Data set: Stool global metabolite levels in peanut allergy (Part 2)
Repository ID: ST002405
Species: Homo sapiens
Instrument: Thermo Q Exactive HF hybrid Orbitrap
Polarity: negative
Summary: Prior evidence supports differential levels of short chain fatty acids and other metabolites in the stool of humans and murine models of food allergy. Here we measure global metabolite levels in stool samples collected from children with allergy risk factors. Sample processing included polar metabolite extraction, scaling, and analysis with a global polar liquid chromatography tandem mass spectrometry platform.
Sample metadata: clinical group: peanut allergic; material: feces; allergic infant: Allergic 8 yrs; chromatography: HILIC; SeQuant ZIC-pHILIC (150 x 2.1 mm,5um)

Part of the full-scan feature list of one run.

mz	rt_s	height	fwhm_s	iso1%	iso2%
179.0555	869	4.8e4	16	-	-
242.0516	869	4.5e4	7	-	-
128.0348	869	4.3e4	8	-	-
184.9675	869	4.1e4	23	-	-
146.9653	871	6.5e4	32	-	-
114.0553	871	4.4e4	61	-	-
143.1071	873	1.6e5	110	-	-
121.0287	873	1.0e5	6	-	-
188.9389	873	7.6e4	66	-	-
89.0081	873	5.3e4	6	-	-
92.0206	876	5.2e4	113	-	-
189.0875	877	7.9e4	15	-	-
133.0135	880	4.8e4	18	-	-
275.0885	882	1.5e5	14	9	-
219.0507	882	9.4e4	20	-	-
89.0024	882	4.5e4	6	-	-
110.9691	884	4.8e4	9	-	-
150.9619	884	4.2e4	10	-	-
210.9718	886	8.1e4	14	-	-
246.0618	886	7.8e4	17	-	-
134.9605	886	5.0e4	22	-	-
235.9532	886	4.3e4	56	-	-
203.0557	887	2.3e5	10	6	-
200.9651	887	5.8e4	12	-	-
122.9668	887	5.3e4	10	-	-
261.0727	891	8.4e4	11	12	-
133.0136	891	4.2e4	21	-	-
295.0669	891	4.1e4	11	-	-
205.0349	892	2.2e5	12	6	-
121.0287	892	1.2e5	136	11	-
171.1384	892	4.5e4	73	-	-
93.0003	892	4.2e4	60	-	-
241.0019	894	5.9e4	10	-	-
129.0550	896	5.2e4	46	-	-
116.9277	897	7.1e4	65	-	-
174.9855	897	4.2e4	44	-	-
174.9369	898	1.4e5	8	-	-
336.8587	898	6.6e4	11	-	-
91.0388	898	6.3e4	12	-	-
238.8909	898	6.0e4	15	-	-
92.0205	898	5.9e4	23	-	-
270.9252	898	5.6e4	11	-	-
195.9264	898	4.7e4	7	-	-
93.0178	898	4.5e4	11	-	-
180.9419	899	5.2e4	16	-	-
318.9977	899	5.1e4	8	-	-
114.0552	899	4.7e4	19	-	-
97.9583	899	4.7e4	8	-	-
96.9419	902	1.4e5	8	-	-
249.0251	902	8.6e4	10	-	-
168.9629	902	5.1e4	10	-	-
158.9339	903	1.3e5	20	-	-
232.0460	903	7.8e4	18	-	-
89.0079	903	5.8e4	23	-	-
131.0707	903	5.2e4	47	-	-
156.9426	903	4.5e4	12	-	-
221.0298	903	4.1e4	15	-	-
335.1571	904	1.1e5	21	-	-
173.0088	904	8.6e4	11	11	-
89.0383	905	6.1e4	27	-	-
224.9059	905	4.5e4	25	-	-
176.0709	908	4.1e4	34	-	-
114.0553	909	4.5e4	8	-	-
172.9575	909	4.3e4	6	-	-
111.0192	913	7.9e4	21	-	-
95.9791	914	6.0e4	24	-	-
113.0235	914	4.2e4	12	-	-
129.0550	915	6.1e4	27	-	-
96.9762	915	4.3e4	9	-	-
87.0077	917	1.4e5	18	-	-
88.9871	917	4.7e4	13	-	-
166.0538	918	9.1e4	12	-	-
218.9882	918	5.3e4	14	-	-
205.0350	920	2.3e5	13	6	-
197.0062	920	1.6e5	13	8	-
131.0343	920	1.0e5	30	-	-
89.0082	920	6.4e4	19	-	-
98.9658	920	4.8e4	22	-	-
115.0392	920	4.2e4	22	-	-
74.9927	921	1.1e5	40	-	-
89.0386	921	5.4e4	19	-	-
122.0240	921	4.6e4	21	-	-
175.0669	923	2.3e5	9	-	-
80.0107	923	7.3e4	53	-	-
92.0206	923	5.9e4	50	-	-
164.0712	923	4.7e4	27	-	-
96.9763	923	4.0e4	10	-	-
174.9831	925	3.0e5	13	-	-
111.0191	925	8.4e4	11	-	-
134.9605	925	5.3e4	47	-	-
89.0084	926	6.0e4	10	-	-
131.0708	927	4.7e4	22	-	-
166.0537	930	1.0e5	615	-	-
184.9672	932	6.9e4	41	-	-
89.0385	932	5.9e4	19	-	-
95.9791	932	5.9e4	25	-	-
98.9659	935	4.2e4	26	-	-
158.9435	936	5.8e4	32	-	-
89.0080	937	5.7e4	5	-	-
105.9350	939	4.2e4	23	-	-
122.9668	940	1.2e5	33	-	-
101.0234	943	1.7e5	77	2	-
89.0385	945	5.6e4	7	-	-
129.0550	945	4.5e4	29	-	-
89.0078	948	4.5e4	6	-	-
101.0598	950	2.2e5	363	3	-
122.9668	952	1.2e5	18	-	-
90.0267	958	8.1e4	46	-	-
162.9596	959	8.5e4	50	-	-
89.0386	959	5.7e4	30	-	-
131.0343	960	4.2e4	14	-	-
180.9575	962	4.5e4	65	-	-
116.9277	963	1.0e5	18	-	-
224.9154	963	4.8e4	142	-	-
111.0191	964	8.2e4	97	-	-
158.9435	964	5.6e4	82	-	-
96.9762	968	4.4e4	11	-	-
147.0293	969	4.6e4	5	-	-
92.0206	973	5.4e4	63	-	-
307.1510	974	8.3e4	44	13	-
338.1723	974	6.8e4	24	21	-
129.0551	974	4.8e4	18	-	-
89.0383	979	5.7e4	5	-	-
197.0086	980	4.3e4	19	-	-
122.9668	983	1.4e5	18	-	-
91.0389	983	8.0e4	167	-	-
140.9649	983	6.7e4	68	-	-
281.1076	984	6.7e4	49	-	-
134.9605	984	6.1e4	34	-	-
201.1351	989	4.5e4	22	-	-
87.0077	991	6.7e4	50	-	-
89.0080	996	5.8e4	13	-	-
122.9667	997	1.3e5	8	-	-
129.0550	999	5.5e4	55	-	-
203.1397	1003	6.8e4	18	-	-
89.0387	1004	5.6e4	9	-	-
95.9791	1007	7.4e4	86	-	-
89.0080	1008	5.7e4	17	-	-
105.9350	1008	4.1e4	29	-	-
89.0383	1012	5.9e4	19	-	-
116.9276	1013	1.2e5	72	-	-
93.0003	1016	5.6e4	130	-	-
80.0107	1024	4.5e4	34	-	-
105.9350	1029	4.5e4	42	-	-
89.0386	1033	5.9e4	18	-	-
140.9649	1036	7.1e4	22	-	-
89.0382	1037	4.8e4	7	-	-
171.1385	1037	4.1e4	27	-	-
93.0179	1040	4.4e4	50	-	-
111.0191	1041	5.9e4	20	-	-
89.0082	1042	6.0e4	12	-	-
121.0287	1044	1.3e5	52	-	-
89.0079	1049	5.9e4	8	-	-
111.0190	1050	6.6e4	9	-	-
129.0550	1050	5.5e4	26	-	-
96.9763	1050	4.1e4	9	-	-
140.9649	1051	4.9e4	12	-	-
89.0389	1053	5.8e4	15	-	-
183.1246	1054	1.1e5	21	8	-
95.9791	1054	8.4e4	128	-	-
171.0745	1054	8.2e4	21	-	-
285.1542	1054	4.7e4	24	-	-
216.0598	1054	4.4e4	28	-	-
134.9604	1055	6.5e4	90	-	-
246.1205	1058	1.1e5	23	11	-
89.0083	1058	6.4e4	15	-	-
215.0646	1058	6.4e4	26	-	-
98.9658	1058	4.5e4	57	-	-
74.9897	1060	5.4e4	203	-	-
111.0191	1061	6.8e4	76	-	-
355.2099	1061	6.2e4	23	-	-
287.1359	1061	4.6e4	45	-	-
92.0206	1063	6.8e4	110	-	-
189.1240	1063	6.1e4	19	-	-
174.9854	1063	4.1e4	97	-	-
129.0550	1064	4.9e4	10	-	-
161.0450	1066	1.1e5	156	-	-
89.0383	1066	6.5e4	9	-	-
94.9919	1066	4.4e4	31	-	-
89.0080	1070	6.2e4	15	-	-
172.9574	1078	1.4e5	305	-	-
89.0085	1081	5.4e4	5	-	-
101.0234	1082	1.5e5	101	2	-
129.0549	1086	4.7e4	17	-	-
89.0387	1087	6.1e4	10	-	-
96.9763	1088	4.0e4	30	-	-
317.1466	1089	2.9e5	27	12	1
121.0286	1096	1.6e5	37	-	-
116.9276	1096	1.1e5	48	-	-
89.0383	1096	6.0e4	15	-	-
235.9533	1101	5.2e4	455	-	-
89.0086	1102	5.7e4	6	-	-
194.9053	1105	4.6e4	183	-	-
122.9668	1106	1.5e5	117	-	-
94.9919	1106	5.6e4	15	-	-
89.0080	1107	6.5e4	12	-	-
87.0077	1112	7.0e4	160	-	-
115.0756	1113	1.6e5	191	-	-
89.0386	1113	6.7e4	25	-	-
180.9576	1114	5.3e4	84	-	-
